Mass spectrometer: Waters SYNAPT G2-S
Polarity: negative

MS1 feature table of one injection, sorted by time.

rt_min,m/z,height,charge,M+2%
3.55,201.993,2.1e2,-,-
3.55,327.125,1.6e2,-,-
3.55,308.158,1.6e2,-,-
3.55,197.020,1.5e2,-,-
3.60,477.325,4.1e2,-,-
3.60,180.114,3.9e2,-,-
3.60,962.644,3.6e2,-,-
3.60,377.272,3.5e2,-,-
3.60,724.505,3.0e2,-,-
3.60,315.254,2.7e2,-,-
3.60,186.037,2.2e2,-,-
3.60,279.125,1.8e2,-,-
3.65,466.308,4.0e2,-,-
3.65,805.414,3.3e2,-,-
3.65,162.982,2.7e2,-,-
3.65,485.347,2.2e2,-,-
3.65,144.923,1.8e2,-,-
3.65,287.223,1.8e2,-,-
3.65,381.158,1.5e2,-,-
3.65,529.305,1.4e2,-,-
3.70,249.116,2.9e2,-,-
3.70,611.318,2.6e2,-,-
3.70,299.185,2.6e2,-,-
3.70,361.167,2.5e2,-,-
3.70,612.313,2.3e2,-,-
3.70,171.066,2.2e2,-,-
3.70,309.207,1.8e2,-,-
3.70,600.381,1.4e2,-,-
3.75,277.144,3.6e2,-,-
3.75,295.227,3.5e2,-,-
3.75,253.144,3.4e2,-,-
3.75,379.268,3.4e2,-,-
3.75,343.211,3.2e2,-,-
3.75,344.135,3.1e2,-,-
3.75,165.030,3.1e2,-,-
3.75,194.082,2.6e2,-,-
3.75,121.029,2.4e2,-,-
3.75,391.251,2.4e2,-,-
3.75,383.144,2.3e2,-,-
3.75,441.253,2.2e2,-,-
3.75,441.201,2.0e2,-,-
3.75,267.124,2.0e2,-,-
3.75,201.113,1.9e2,-,-
3.75,171.103,1.8e2,-,-
3.75,281.140,1.8e2,-,-
3.75,283.155,1.8e2,-,-
3.75,329.197,1.8e2,-,-
3.75,267.196,1.7e2,-,-
3.75,179.001,1.7e2,-,-
3.75,249.036,1.7e2,-,-
3.75,263.131,1.7e2,-,-
3.75,478.326,1.6e2,-,-
3.75,316.946,1.4e2,-,-
3.80,204.970,4.1e2,-,-
3.80,221.154,3.9e2,-,-
3.80,361.164,3.9e2,-,-
3.80,249.151,3.8e2,-,-
3.80,491.358,3.6e2,-,-
3.80,207.139,3.5e2,-,-
3.80,313.238,3.5e2,-,-
3.80,207.069,3.4e2,-,-
3.80,323.187,3.4e2,-,-
3.80,241.144,3.4e2,-,-
3.80,461.158,3.3e2,-,-
3.80,211.097,3.3e2,-,-
3.80,382.181,3.2e2,-,-
3.80,395.244,3.1e2,-,-
3.80,267.156,3.0e2,-,-
3.80,116.921,2.9e2,-,-
3.80,658.399,2.9e2,-,-
3.80,425.257,2.9e2,-,-
3.80,337.238,2.9e2,-,-
3.80,368.238,2.8e2,-,-
3.80,569.301,2.8e2,-,-
3.80,220.147,2.7e2,-,-
3.80,349.203,2.7e2,-,-
3.80,349.241,2.7e2,-,-
3.80,291.160,2.6e2,-,-
3.80,423.159,2.5e2,-,-
3.80,659.403,2.5e2,-,-
3.80,365.235,2.5e2,-,-
3.80,431.187,2.5e2,-,-
3.80,287.186,2.4e2,-,-
3.80,474.310,2.4e2,-,-
3.80,1031.576,2.4e2,-,-
3.80,274.980,2.3e2,-,-
3.80,152.979,2.3e2,-,-
3.80,963.650,2.3e2,-,-
3.80,285.206,2.2e2,-,-
3.80,295.156,2.2e2,-,-
3.80,327.218,2.1e2,-,-
3.80,331.123,2.1e2,-,-
3.80,397.159,2.0e2,-,-
3.80,179.036,2.0e2,-,-
3.80,186.113,2.0e2,-,-
3.80,257.212,1.9e2,-,-
3.80,489.303,1.9e2,-,-
3.80,239.064,1.9e2,-,-
3.80,409.145,1.9e2,-,-
3.80,315.196,1.8e2,-,-
3.80,86.986,1.8e2,-,-
3.80,199.097,1.7e2,-,-
3.80,572.347,1.3e2,-,-
3.85,253.217,3.5e2,-,-
3.85,351.219,3.4e2,-,-
3.85,463.311,3.3e2,-,-
3.85,613.393,2.6e2,-,-
3.85,281.175,2.4e2,-,-
3.85,215.128,2.3e2,-,-
3.85,152.035,2.3e2,-,-
3.85,341.268,1.9e2,-,-
3.85,387.113,1.9e2,-,-
3.85,229.090,1.8e2,-,-
3.85,405.192,1.6e2,-,-
3.85,439.273,1.4e2,-,-
3.93,294.950,3.5e2,-,-
3.93,473.306,3.0e2,-,-
3.93,463.308,2.9e2,-,-
3.93,471.331,2.4e2,-,-
3.93,156.981,1.6e2,-,-
3.93,367.286,1.5e2,-,-
3.93,641.425,1.4e2,-,-
3.98,962.647,3.9e2,-,-
3.98,611.310,3.8e2,-,-
3.98,337.168,3.0e2,-,-
3.98,365.201,2.6e2,-,-
3.98,806.411,2.2e2,-,-
3.98,134.895,2.2e2,-,-
3.98,443.302,2.1e2,-,-
3.98,181.009,2.0e2,-,-
3.98,159.893,1.7e2,-,-
3.98,514.322,1.7e2,-,-
3.98,378.156,1.7e2,-,-
3.98,655.439,1.6e2,-,-
3.98,405.266,1.6e2,-,-
3.98,211.133,1.5e2,-,-
3.98,290.140,1.3e2,-,-
4.03,159.977,3.4e2,-,-
4.03,369.301,3.2e2,-,-
4.03,792.490,3.0e2,-,-
4.03,357.163,2.5e2,-,-
4.03,1065.651,2.4e2,-,-
4.03,384.163,2.4e2,-,-
4.03,245.983,2.2e2,-,-
4.03,325.164,2.0e2,-,-
4.03,544.312,1.8e2,-,-
4.03,323.168,1.8e2,-,-
4.03,520.378,1.6e2,-,-
4.03,223.007,1.5e2,-,-
4.03,157.931,1.4e2,-,-
4.03,439.273,1.4e2,-,-
4.03,240.026,1.3e2,-,-
4.03,272.091,1.3e2,-,-
4.03,627.408,1.3e2,-,-
4.08,942.645,3.0e2,-,-
4.08,328.182,3.0e2,-,-
4.08,492.347,2.4e2,-,-
4.08,313.201,2.2e2,-,-
4.08,327.126,2.2e2,-,-
4.08,585.363,2.1e2,-,-
4.08,171.983,2.1e2,-,-
4.08,323.126,2.0e2,-,-
4.08,280.965,1.8e2,-,-
4.08,265.074,1.7e2,-,-
4.08,351.185,1.5e2,-,-
4.13,669.457,3.0e2,-,-
4.13,239.128,2.7e2,-,-
4.13,101.933,2.7e2,-,-
4.13,666.059,2.2e2,-,-
4.13,277.181,2.0e2,-,-
4.13,449.293,1.8e2,-,-
4.13,135.045,1.5e2,-,-
4.13,197.992,1.5e2,-,-
4.13,180.076,1.4e2,-,-
4.13,129.018,1.3e2,-,-
4.18,519.371,2.9e2,-,-
4.18,571.348,2.5e2,-,-
4.18,178.948,2.3e2,-,-
4.18,259.036,2.3e2,-,-
4.18,128.928,2.2e2,-,-
4.18,371.244,2.1e2,-,-
4.18,339.253,1.9e2,-,-
4.18,269.250,1.8e2,-,-
4.18,227.166,1.7e2,-,-
4.18,367.215,1.7e2,-,-
4.18,225.149,1.6e2,-,-
4.18,378.917,1.6e2,-,-
4.23,499.363,2.9e2,-,-
4.23,1017.658,2.5e2,-,-
4.23,263.165,2.2e2,-,-
4.23,222.041,2.2e2,-,-
4.23,195.139,2.0e2,-,-
4.23,292.947,2.0e2,-,-
4.23,613.399,2.0e2,-,-
4.23,155.951,1.7e2,-,-
4.23,243.196,1.7e2,-,-
4.23,294.134,1.7e2,-,-
4.28,216.046,3.1e2,-,-
4.28,283.191,3.0e2,-,-
4.28,136.863,2.6e2,-,-
4.28,397.331,2.6e2,-,-
4.28,401.124,1.7e2,-,-
4.28,151.040,1.6e2,-,-
4.33,341.144,1.4e2,-,-
4.46,412.042,3.1e2,-,-
4.46,348.826,2.5e2,-,-
4.46,323.103,2.4e2,-,-
4.46,297.061,2.4e2,-,-
4.46,263.035,2.3e2,-,-
4.46,394.033,2.2e2,-,-
4.46,234.980,2.0e2,-,-
4.46,295.049,1.9e2,-,-
4.51,843.212,2.9e2,-,-
4.51,256.143,2.2e2,-,-
4.51,327.098,2.2e2,-,-
4.51,101.896,2.2e2,-,-
4.51,153.918,2.1e2,-,-
4.51,377.024,2.0e2,-,-
4.51,485.172,1.9e2,-,-
4.51,198.953,1.9e2,-,-
4.51,267.100,1.8e2,-,-
4.51,185.895,1.7e2,-,-
4.51,255.067,1.6e2,-,-
4.51,269.151,1.5e2,-,-
4.51,449.131,1.5e2,-,-
4.56,839.178,3.5e2,-,-
4.56,171.041,2.5e2,-,-
4.56,585.153,2.0e2,-,-
4.56,86.955,1.9e2,-,-
4.56,151.980,1.8e2,-,-
4.56,295.079,1.8e2,-,-
4.56,355.120,1.6e2,-,-
4.56,365.103,1.6e2,-,-
4.56,383.007,1.6e2,-,-
4.56,943.311,1.5e2,-,-
4.61,487.126,2.9e2,-,-
4.61,229.060,2.2e2,-,-
4.61,68.970,2.0e2,-,-
4.61,160.955,1.8e2,-,-
4.61,368.103,1.7e2,-,-
4.61,252.985,1.5e2,-,-
4.61,399.129,1.5e2,-,-
4.61,93.001,1.5e2,-,-
4.61,433.174,1.3e2,-,-
4.66,792.205,3.2e2,-,-
4.66,460.991,2.5e2,-,-
4.66,209.007,2.4e2,-,-
4.66,351.054,2.1e2,-,-
4.66,408.042,2.0e2,-,-
4.66,164.960,1.9e2,-,-
4.66,129.929,1.5e2,-,-
4.66,257.118,1.4e2,-,-
4.72,381.107,3.6e2,-,-
4.72,795.223,2.4e2,-,-
4.72,333.016,2.3e2,-,-
4.72,249.026,2.3e2,-,-
4.72,310.816,1.9e2,-,-
4.72,201.956,1.8e2,-,-
4.72,130.945,1.8e2,-,-
4.72,220.067,1.7e2,-,-
4.72,160.834,1.6e2,-,-
4.72,616.129,1.5e2,-,-
4.72,400.976,1.4e2,-,-
4.77,772.234,3.4e2,-,-
4.77,333.013,3.0e2,-,-
4.77,156.924,2.5e2,-,-
4.77,443.141,2.3e2,-,-
4.77,369.040,2.0e2,-,-
4.77,159.835,2.0e2,-,-
4.77,245.894,1.9e2,-,-
4.77,333.086,1.8e2,-,-
4.77,285.029,1.6e2,-,-
4.77,565.113,1.6e2,-,-
4.77,285.067,1.5e2,-,-
4.77,341.018,1.4e2,-,-
4.77,329.113,1.4e2,-,-
4.77,968.315,1.4e2,-,-
4.82,950.338,2.5e2,-,-
4.82,395.105,2.3e2,-,-
4.82,474.115,1.8e2,-,-
4.82,440.029,1.7e2,-,-
4.82,395.031,1.4e2,-,-
4.82,367.020,1.2e2,-,-
4.89,249.717,3.6e2,-,-
4.89,270.110,3.0e2,-,-
4.89,942.311,2.8e2,-,-
4.89,385.050,2.5e2,-,-
4.89,240.959,2.4e2,-,-
4.89,146.931,1.8e2,-,-
4.89,199.026,1.7e2,-,-
4.89,176.896,1.7e2,-,-
4.89,310.037,1.7e2,-,-
4.89,193.019,1.6e2,-,-
4.89,290.974,1.6e2,-,-
4.89,353.034,1.5e2,-,-
4.89,409.164,1.4e2,-,-
4.89,178.936,1.3e2,-,-
4.95,283.089,2.9e2,-,-
4.95,473.134,2.7e2,-,-
4.95,93.012,2.6e2,-,-
4.95,304.803,2.4e2,-,-
4.95,230.902,2.3e2,-,-
4.95,363.090,2.3e2,-,-
4.95,295.073,2.0e2,-,-
4.95,725.244,1.7e2,-,-
4.95,423.009,1.4e2,-,-
5.00,103.938,3.6e2,-,-
5.00,335.068,2.8e2,-,-
5.00,505.172,2.6e2,-,-
5.00,150.985,2.4e2,-,-
5.00,311.182,2.3e2,-,-
5.00,134.846,2.0e2,-,-
5.00,311.110,2.0e2,-,-
5.00,327.146,1.8e2,-,-
5.00,485.105,1.6e2,-,-
5.00,337.115,1.6e2,-,-
5.05,466.139,3.8e2,-,-
5.05,533.192,2.4e2,-,-
5.05,394.029,2.3e2,-,-
5.05,114.947,2.0e2,-,-
5.05,301.056,1.9e2,-,-
5.05,196.950,1.4e2,-,-
5.05,626.038,1.2e2,-,-
5.05,298.022,1.2e2,-,-
5.10,237.006,2.9e2,-,-
5.10,382.041,2.3e2,-,-
5.10,384.021,2.3e2,-,-
5.10,223.052,1.5e2,-,-
5.15,295.120,2.9e2,-,-
5.15,806.119,2.8e2,-,-
5.15,1031.203,2.5e2,-,-
5.15,514.136,2.5e2,-,-
5.15,395.120,2.4e2,-,-
5.15,325.046,1.9e2,-,-
5.15,410.013,1.8e2,-,-
5.20,379.018,3.6e2,-,-
5.20,479.201,2.7e2,-,-
5.20,460.991,2.5e2,-,-
5.20,145.878,2.2e2,-,-
5.20,1017.287,2.2e2,-,-
5.20,383.178,2.1e2,-,-
5.20,298.848,2.0e2,-,-
5.20,411.199,1.9e2,-,-
5.20,225.067,1.9e2,-,-
5.20,617.130,1.9e2,-,-
5.20,178.973,1.6e2,-,-
5.20,172.967,1.6e2,-,-
5.20,329.078,1.6e2,-,-
5.20,336.107,1.6e2,-,-
5.20,205.935,1.5e2,-,-
5.25,328.065,2.5e2,-,-
5.25,428.994,2.0e2,-,-
5.25,86.978,1.4e2,-,-
5.30,245.894,2.3e2,-,-
5.30,185.969,2.3e2,-,-
5.30,238.980,2.1e2,-,-
5.30,327.006,1.8e2,-,-
5.30,489.125,1.6e2,-,-
5.38,365.105,2.6e2,-,-
5.38,337.049,2.5e2,-,-
5.38,554.060,2.0e2,-,-
5.38,167.969,1.8e2,-,-
5.38,86.955,1.7e2,-,-
5.38,298.138,1.6e2,-,-
5.38,130.944,1.5e2,-,-
5.38,726.122,1.3e2,-,-
5.43,842.212,3.8e2,-,-
5.43,397.188,3.5e2,-,-
5.43,135.922,3.2e2,-,-
5.43,371.109,2.3e2,-,-
5.43,337.115,2.2e2,-,-
5.43,222.926,2.1e2,-,-
5.43,468.051,2.1e2,-,-
5.43,397.012,2.0e2,-,-
5.43,274.882,1.8e2,-,-
5.43,423.002,1.8e2,-,-
5.43,497.153,1.7e2,-,-
5.43,160.834,1.6e2,-,-
5.43,409.040,1.5e2,-,-
5.43,295.937,1.4e2,-,-
5.48,195.990,2.6e2,-,-
5.48,285.103,2.5e2,-,-
5.48,479.198,2.1e2,-,-
5.48,499.184,1.8e2,-,-
5.48,230.904,1.8e2,-,-
5.48,248.941,1.7e2,-,-
5.48,282.149,1.5e2,-,-
5.48,407.099,1.5e2,-,-
5.53,230.014,3.9e2,-,-
5.53,295.077,2.3e2,-,-
5.53,100.889,2.2e2,-,-
5.53,297.060,2.1e2,-,-
5.53,208.910,2.1e2,-,-
5.53,353.034,2.0e2,-,-
5.53,797.226,1.9e2,-,-
5.53,510.127,1.9e2,-,-
5.53,201.957,1.8e2,-,-
5.53,243.092,1.7e2,-,-
5.53,243.109,1.7e2,-,-
5.53,209.965,1.7e2,-,-
